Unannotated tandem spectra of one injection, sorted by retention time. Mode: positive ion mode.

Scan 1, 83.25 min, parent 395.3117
质荷比, 相对强度
109.1089, 10
122.9868, 8
151.1526, 11
165.1830, 7
193.1206, 12
233.2643, 6
307.2523, 11
333.3261, 7
335.3327, 29
349.4198, 6
351.3342, 6
359.3426, 13
377.3057, 100
378.2549, 15

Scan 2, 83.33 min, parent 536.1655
质荷比, 相对强度
100.1123, 6
149.0450, 65
167.0555, 13
221.0844, 13
223.0635, 8
225.0432, 8
281.0515, 82
299.0621, 100
326.9665, 10
341.0188, 8
344.9766, 32
359.0286, 12
415.0372, 17
417.8578, 8

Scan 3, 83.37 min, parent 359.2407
质荷比, 相对强度
123.0520, 10
197.0692, 16
211.1483, 12
213.2016, 10
247.2048, 10
271.1527, 11
285.2289, 9
299.1561, 30
313.3092, 10
314.2499, 10
317.1890, 19
324.2246, 11
341.2495, 100
342.2305, 41

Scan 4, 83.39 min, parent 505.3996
质荷比, 相对强度
267.1734, 7
281.1198, 7
283.1711, 6
375.2585, 6
417.1816, 15
431.2482, 8
445.4867, 15
446.2670, 9
447.1165, 23
459.5191, 8
461.3726, 8
487.3983, 100
488.3390, 28
497.1610, 11

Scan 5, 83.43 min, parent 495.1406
质荷比, 相对强度
259.0650, 100
383.1408, 9
439.2032, 29

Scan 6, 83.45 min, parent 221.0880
质荷比, 相对强度
90.9525, 3
102.9525, 5
104.9681, 12
116.9681, 9
118.9838, 100
132.9993, 6
136.9944, 2
160.9269, 3
161.0306, 57
179.0413, 22
221.0876, 90

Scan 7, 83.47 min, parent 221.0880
质荷比, 相对强度
109.1108, 5
121.1461, 7
123.0564, 10
151.1790, 6
161.0773, 42
162.1208, 5
163.0479, 20
165.1202, 12
175.0916, 15
177.1986, 11
179.1056, 11
193.1549, 16
203.1348, 100
204.0935, 7

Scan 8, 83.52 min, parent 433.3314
质荷比, 相对强度
85.0801, 30
127.0443, 52
141.0521, 59
148.8866, 18
210.9242, 7
275.0609, 100
289.0614, 96
293.0970, 25
307.1187, 24
318.8997, 8
320.8693, 51
322.8531, 35
415.2824, 24
416.2402, 6

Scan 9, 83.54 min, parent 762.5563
质荷比, 相对强度
100.1123, 85
124.9999, 3
184.0733, 100
185.0770, 4
495.2658, 6
551.3281, 12
607.3914, 9
663.4551, 2

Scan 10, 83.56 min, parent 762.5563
质荷比, 相对强度
184.0161, 24
505.1515, 2
607.3552, 9
663.4810, 100
664.4194, 3
744.7548, 6
745.6223, 5

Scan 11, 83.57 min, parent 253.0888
质荷比, 相对强度
100.1123, 6
108.9266, 45
116.9679, 5
126.9371, 12
132.9629, 17
149.1325, 3
150.9735, 4
168.9840, 100
179.0680, 3
195.0357, 7
195.1007, 3
211.0308, 24
217.1590, 3
235.1674, 4

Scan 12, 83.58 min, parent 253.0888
质荷比, 相对强度
123.1105, 5
137.0729, 3
169.0220, 10
175.1101, 3
179.0522, 4
193.0552, 18
195.0323, 23
197.1081, 6
207.1332, 7
210.9894, 100
217.2108, 13
225.1828, 3
235.1447, 57
236.1909, 3

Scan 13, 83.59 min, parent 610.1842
质荷比, 相对强度
100.1122, 9
149.0449, 47
167.0555, 12
221.0842, 57
239.0949, 25
266.9992, 19
281.0515, 35
283.2632, 23
285.0097, 100
299.0619, 39
344.9760, 15
355.0699, 99
400.9850, 27
418.9951, 15

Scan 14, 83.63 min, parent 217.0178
质荷比, 相对强度
115.1343, 6
155.1147, 42
157.1536, 100
158.0998, 29
159.1489, 8
173.1203, 57
174.0913, 5
175.1903, 24
176.0231, 45
183.1945, 15
185.1539, 13
189.2274, 18
199.0845, 77
200.2079, 16

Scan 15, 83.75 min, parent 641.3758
质荷比, 相对强度
195.0923, 30
283.2455, 28
453.3664, 14
469.4158, 30
553.5802, 15
556.4722, 14
567.4332, 19
581.4449, 45
583.3607, 38
599.1467, 23
605.4614, 16
622.8657, 40
623.5992, 100
624.5800, 35

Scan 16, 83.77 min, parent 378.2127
质荷比, 相对强度
99.0675, 11
113.0907, 12
115.1055, 10
151.0910, 8
248.1900, 8
318.1657, 33
319.1339, 17
321.2712, 9
333.3032, 8
336.2939, 10
343.2418, 15
359.3691, 23
360.2798, 100
361.1731, 59

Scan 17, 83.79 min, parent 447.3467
质荷比, 相对强度
85.1138, 21
99.0909, 15
141.0919, 74
149.0308, 6
289.0520, 100
289.9782, 2
307.1833, 33

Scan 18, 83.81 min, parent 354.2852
质荷比, 相对强度
103.0594, 100
175.0633, 69
336.4171, 8
337.2087, 31

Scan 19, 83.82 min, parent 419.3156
质荷比, 相对强度
71.0845, 7
85.0482, 15
127.0259, 59
148.9385, 12
261.1074, 8
275.0534, 100
289.1749, 7
293.0829, 24
345.1420, 4
359.2260, 6
363.2148, 5
377.1672, 5
401.2852, 18
402.2770, 4

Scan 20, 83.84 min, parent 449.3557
质荷比, 相对强度
100.1317, 11
141.0816, 81
142.0938, 62
143.1585, 16
288.9991, 44
290.0992, 100
291.1081, 99
308.1496, 25
309.1524, 38
361.2827, 7
389.2130, 24
391.2332, 9
431.3678, 72
432.3178, 9

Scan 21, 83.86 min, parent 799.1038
质荷比, 相对强度
184.0700, 16
429.1321, 11
605.0062, 11
657.4961, 13
711.9658, 10
738.7832, 19
739.5815, 69
740.8143, 41
755.6516, 12
756.7734, 14
762.7371, 11
763.5294, 13
780.7632, 45
781.6658, 100

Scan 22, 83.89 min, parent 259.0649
质荷比, 相对强度
129.0299, 12
135.0566, 15
146.9830, 11
156.9541, 32
163.1509, 11
185.0991, 18
199.0807, 57
201.0176, 17
203.1181, 27
217.0027, 99
224.1909, 11
227.0286, 12
241.0867, 100
242.0070, 56

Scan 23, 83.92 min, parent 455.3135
质荷比, 相对强度
209.0889, 11
267.1299, 12
315.2249, 23
323.1732, 12
325.2345, 20
329.3088, 18
367.1828, 13
381.2461, 12
395.2153, 30
397.2074, 19
399.2936, 18
419.3644, 12
437.2620, 100
438.3425, 48

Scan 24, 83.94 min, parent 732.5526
质荷比, 相对强度
183.9736, 100
633.0372, 2
672.6198, 8
674.5240, 5
686.8862, 3
714.6180, 24
715.5299, 18

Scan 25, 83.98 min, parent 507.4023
质荷比, 相对强度
321.1818, 5
335.3667, 7
377.3086, 7
419.3522, 12
433.2845, 7
447.3186, 28
449.3381, 14
450.0222, 27
461.3827, 15
462.3838, 65
471.4633, 17
488.4516, 10
489.4279, 100
490.4325, 13

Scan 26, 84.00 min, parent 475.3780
质荷比, 相对强度
141.1090, 18
169.0936, 13
239.1360, 14
289.1143, 20
303.0829, 19
307.1981, 17
317.1830, 25
363.1754, 16
387.2453, 11
415.1279, 16
417.4048, 15
419.2080, 100
457.3402, 79
458.3380, 14

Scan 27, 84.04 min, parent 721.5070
质荷比, 相对强度
100.1122, 5
120.0972, 3
128.1682, 4
128.8540, 4
158.1961, 4
184.0734, 100
185.0774, 16
259.0620, 3
261.9218, 3
437.9879, 4
515.0431, 3
654.6425, 4

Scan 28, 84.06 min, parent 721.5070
质荷比, 相对强度
183.9995, 44
475.4335, 27
559.4282, 28
589.6233, 18
591.4357, 19
623.6627, 22
633.4385, 21
661.5105, 73
663.5952, 40
675.6945, 23
687.5098, 20
703.0507, 41
703.7343, 100
704.7028, 24

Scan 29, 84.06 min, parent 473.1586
质荷比, 相对强度
103.0754, 14
104.0788, 4
116.9683, 20
123.0410, 8
195.0360, 100
195.1003, 3
237.0831, 40
255.1204, 7
267.1200, 7
296.9432, 6
325.1622, 6
341.1589, 5
361.1577, 12
417.2186, 21

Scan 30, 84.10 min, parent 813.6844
质荷比, 相对强度
184.0020, 100
619.1252, 3
627.5836, 3
628.6541, 13
631.1444, 2
673.6542, 3
683.4971, 2
728.7339, 2
753.6223, 7
754.5930, 4
755.5377, 3
771.5015, 3
795.7063, 41
796.8263, 6

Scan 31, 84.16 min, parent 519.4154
质荷比, 相对强度
255.1217, 12
313.1765, 11
327.2062, 8
371.4251, 8
420.2041, 10
431.4289, 8
445.2828, 14
459.4128, 25
461.4032, 21
473.4895, 8
477.4137, 9
483.4421, 10
501.4729, 100
502.4938, 26

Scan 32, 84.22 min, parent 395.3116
质荷比, 相对强度
109.0156, 12
123.1085, 14
151.0688, 12
233.2707, 6
235.2040, 6
281.2825, 6
307.1878, 11
335.1587, 28
337.1518, 7
351.2468, 7
359.2298, 17
377.2551, 100
378.2105, 14
395.3131, 14

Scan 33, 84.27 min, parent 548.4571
质荷比, 相对强度
305.1184, 15
306.1447, 12
341.2422, 12
418.4552, 14
448.4308, 18
449.4112, 28
475.4944, 22
488.3321, 29
489.3958, 18
490.2939, 17
491.2486, 12
512.5210, 14
530.4486, 100
531.4014, 45

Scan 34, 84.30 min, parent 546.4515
质荷比, 相对强度
383.9547, 2
447.3089, 100
448.2196, 4
458.4517, 2
465.1198, 2
486.4474, 2
487.6529, 3
488.4349, 4
501.3862, 2
511.2975, 6
528.4822, 22
529.3818, 20
530.5755, 2

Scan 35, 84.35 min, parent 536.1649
质荷比, 相对强度
147.0659, 6
149.0450, 73
167.0555, 14
221.0845, 11
223.0638, 8
225.0431, 9
281.0515, 80
299.0622, 100
326.9656, 9
341.0178, 9
344.9766, 33
359.0292, 12
415.0370, 19
417.8578, 9

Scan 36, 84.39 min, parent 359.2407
质荷比, 相对强度
123.0603, 19
197.0923, 18
211.0103, 18
259.0929, 11
271.1045, 28
285.1183, 17
297.1430, 16
299.1005, 36
302.0915, 11
303.2072, 16
313.2591, 15
317.0678, 20
341.2358, 100
342.1482, 46

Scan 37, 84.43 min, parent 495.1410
质荷比, 相对强度
259.0652, 100
383.1410, 8
439.2038, 25

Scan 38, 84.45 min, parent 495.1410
质荷比, 相对强度
259.0053, 100
407.2868, 3
434.7453, 2
435.3896, 3
439.1871, 34
450.4181, 2
476.4073, 5
477.3310, 9

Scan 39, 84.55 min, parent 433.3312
质荷比, 相对强度
85.0976, 31
99.0833, 16
127.0472, 63
141.0332, 66
148.9400, 22
210.8885, 7
275.0313, 100
289.1043, 97
293.1010, 26
307.1110, 25
318.9082, 7
320.8458, 54
322.8954, 43
415.2821, 21

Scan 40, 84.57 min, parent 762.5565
质荷比, 相对强度
100.1123, 82
125.0000, 2
184.0734, 100
185.0772, 4
495.2665, 6
551.3287, 11
607.3910, 9
663.4534, 2

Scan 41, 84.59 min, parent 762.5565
质荷比, 相对强度
183.9468, 21
184.9423, 2
607.4268, 8
663.4274, 100
664.3171, 3
702.6237, 3
744.6527, 8
745.6908, 2

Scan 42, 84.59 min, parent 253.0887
质荷比, 相对强度
100.1123, 6
108.9267, 45
116.9684, 4
126.9373, 12
132.9631, 16
150.9737, 5
168.9842, 100
179.0679, 4
195.0361, 7
195.1007, 4
211.0311, 25
211.1536, 3
217.1586, 4
235.1679, 5

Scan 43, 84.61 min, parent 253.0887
质荷比, 相对强度
123.1163, 4
169.0499, 9
175.0205, 3
177.1197, 3
179.1417, 4
192.9882, 15
195.0287, 19
197.1908, 3
207.1635, 8
210.9619, 100
217.2726, 12
225.2497, 4
235.1592, 59
236.2619, 3

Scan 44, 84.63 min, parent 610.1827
质荷比, 相对强度
100.1124, 4
149.0450, 16
221.0845, 27
239.0951, 12
266.9996, 5
281.0512, 14
283.2635, 11
285.0099, 30
299.0621, 18
344.9761, 5
355.0701, 100
400.9854, 11
415.0372, 9
418.9957, 6

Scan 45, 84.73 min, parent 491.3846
质荷比, 相对强度
329.1485, 7
392.3288, 10
403.2867, 15
417.3477, 12
431.3020, 33
433.0876, 14
435.1068, 13
445.2802, 7
449.8431, 18
455.2042, 13
456.3709, 8
473.3713, 100
474.4063, 17
482.7115, 13

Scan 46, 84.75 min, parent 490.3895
质荷比, 相对强度
391.3654, 74
401.9198, 15
405.2560, 12
430.2969, 33
431.1244, 11
432.3209, 16
435.1272, 10
445.2901, 20
450.0735, 12
454.7142, 15
472.3060, 100
473.3081, 57
481.8279, 18
490.3947, 83

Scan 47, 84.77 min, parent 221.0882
质荷比, 相对强度
90.9525, 1
102.9525, 2
104.9681, 5
116.9682, 4
118.9838, 48
132.9994, 3
136.9944, 1
160.9268, 2
161.0306, 38
179.0412, 12
221.0879, 100

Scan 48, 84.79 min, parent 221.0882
质荷比, 相对强度
105.1145, 7
109.1363, 7
111.1484, 6
123.1280, 6
125.0703, 5
131.0271, 5
133.0729, 7
149.1949, 7
161.0903, 47
165.1369, 20
179.0500, 24
179.8207, 4
203.1705, 100
204.2343, 7

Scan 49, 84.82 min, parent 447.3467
质荷比, 相对强度
99.0684, 14
141.0265, 66
149.0237, 5
287.8138, 3
289.0446, 100
307.1268, 28
431.0634, 2

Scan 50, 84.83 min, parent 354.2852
质荷比, 相对强度
103.0718, 100
175.0737, 69
336.3983, 7
337.2280, 30

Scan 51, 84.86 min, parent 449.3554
质荷比, 相对强度
99.0746, 23
100.0560, 12
141.0231, 70
142.0297, 54
143.0988, 13
289.1049, 33
290.1288, 87
291.1066, 100
308.1279, 25
309.1458, 34
389.3053, 19
391.2628, 12
431.3306, 68
432.2121, 10

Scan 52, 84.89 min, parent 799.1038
质荷比, 相对强度
184.0534, 12
552.5194, 11
657.6290, 14
711.6720, 15
725.5291, 11
738.5547, 17
739.5865, 88
740.6871, 32
741.5598, 10
755.6465, 28
763.6022, 9
764.5970, 10
780.7262, 44
781.7452, 100

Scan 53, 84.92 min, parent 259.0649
质荷比, 相对强度
156.9077, 44
173.2164, 9
175.1984, 12
177.1793, 13
185.1766, 12
199.1501, 18
201.1291, 8
203.2139, 9
205.1979, 8
217.0750, 75
223.2283, 14
231.2048, 8
241.2147, 100
242.2015, 58

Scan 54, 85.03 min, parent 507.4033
质荷比, 相对强度
391.3196, 5
419.3442, 9
433.3396, 6
447.3160, 25
448.3289, 14
449.2774, 15
449.9768, 34
461.4663, 12
462.3633, 71
471.4312, 13
488.7024, 9
489.4337, 100
490.3643, 18
507.4005, 51

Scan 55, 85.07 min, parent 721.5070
质荷比, 相对强度
100.1126, 5
123.0446, 5
131.0008, 4
184.0733, 100
185.0774, 14
196.1810, 4
250.7333, 3
294.6907, 3
339.1768, 4
458.8165, 3
488.9366, 4
576.7173, 4
579.7168, 3
624.6537, 3

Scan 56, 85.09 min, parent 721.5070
质荷比, 相对强度
184.0586, 40
403.3336, 15
559.3883, 14
575.3518, 19
591.2897, 35
597.5590, 15
623.4695, 26
633.4663, 15
647.3374, 25
661.4816, 100
663.4175, 16
685.5837, 17
703.6094, 93
704.5806, 26

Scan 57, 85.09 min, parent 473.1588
质荷比, 相对强度
103.0755, 10
104.0785, 4
116.9680, 14
123.0417, 5
137.0573, 5
195.0361, 100
209.0786, 5
237.0832, 36
255.1204, 8
267.1200, 10
296.9414, 7
325.1633, 5
361.1584, 9
417.2197, 18

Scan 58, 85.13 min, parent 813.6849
质荷比, 相对强度
184.0151, 100
628.5623, 18
630.7571, 2
673.6926, 4
725.3621, 2
728.6487, 3
752.8571, 3
753.8295, 5
754.9185, 7
755.7214, 4
756.5195, 6
769.8549, 2
795.7446, 35
796.6932, 4

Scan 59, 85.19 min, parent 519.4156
质荷比, 相对强度
255.1910, 10
313.2260, 10
327.1982, 10
387.2381, 14
445.3613, 19
457.4275, 9
459.2772, 35
461.3296, 30
473.5394, 8
500.8593, 16
501.4878, 100
502.3957, 29
503.2272, 11
510.7200, 8

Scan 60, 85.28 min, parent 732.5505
质荷比, 相对强度
183.9576, 100
591.5387, 2
633.6642, 3
672.6407, 7
686.6667, 2
714.1263, 6
714.8276, 18
715.5564, 21

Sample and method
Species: Mus musculus
Instrument: LTQ Orbitrap Velos Pro
This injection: method: lipidomics LC-MS/MS positive mode, LTQ Orbitrap Velos Pro; time: 4 days; material: lung
Study: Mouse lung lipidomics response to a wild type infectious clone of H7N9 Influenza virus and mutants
